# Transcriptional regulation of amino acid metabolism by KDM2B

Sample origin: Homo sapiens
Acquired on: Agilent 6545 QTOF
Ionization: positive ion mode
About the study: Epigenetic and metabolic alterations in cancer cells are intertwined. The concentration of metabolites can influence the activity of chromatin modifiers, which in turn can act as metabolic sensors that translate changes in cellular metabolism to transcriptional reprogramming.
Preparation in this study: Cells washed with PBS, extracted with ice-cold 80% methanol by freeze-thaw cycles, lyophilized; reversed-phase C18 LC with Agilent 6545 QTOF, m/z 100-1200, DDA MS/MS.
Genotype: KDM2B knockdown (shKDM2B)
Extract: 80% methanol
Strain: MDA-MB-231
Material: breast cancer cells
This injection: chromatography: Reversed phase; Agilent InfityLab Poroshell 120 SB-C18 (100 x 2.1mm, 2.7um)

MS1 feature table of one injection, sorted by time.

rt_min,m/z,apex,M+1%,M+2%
6.90,639.733,2.4e5,19,-
6.90,533.445,2.4e5,50,-
6.90,799.412,2.1e5,129,-
6.90,388.233,2.0e5,20,-
6.90,533.612,1.9e5,-,-
6.91,640.332,2.6e5,-,-
6.94,457.111,7.9e5,16,4
6.95,262.164,6.8e5,15,-
6.95,200.200,1.5e5,-,-
6.97,243.133,4.0e5,-,-
6.97,280.175,1.8e5,-,-
6.98,194.175,1.3e6,10,-
6.98,217.107,2.5e5,-,-
7.00,166.143,8.5e5,-,-
7.00,248.149,3.9e5,15,-
7.00,131.106,3.9e5,-,-
7.00,229.107,1.8e5,-,-
7.00,213.111,1.5e5,-,-
7.01,276.180,4.1e5,13,-
7.01,450.759,2.3e5,49,-
7.02,423.253,1.8e5,38,-
7.03,95.086,5.1e5,-,-
7.06,114.091,3.6e5,-,-
7.07,232.153,3.6e5,13,-
7.07,166.086,2.4e5,-,-
7.08,302.206,4.9e5,15,-
7.08,194.117,4.3e5,-,-
7.09,183.101,2.4e5,-,-
7.09,246.133,1.5e5,-,-
7.10,301.186,3.2e5,26,-
7.10,364.189,2.6e5,18,-
7.10,194.007,2.2e5,-,-
7.13,178.086,2.8e5,-,-
7.14,766.853,4.3e5,72,-
7.14,143.107,1.5e5,-,-
7.15,149.117,1.5e6,7,-
7.15,158.012,2.6e5,-,-
7.16,210.135,1.5e6,-,-
7.16,166.144,4.1e5,-,-
7.16,951.486,2.1e5,-,-
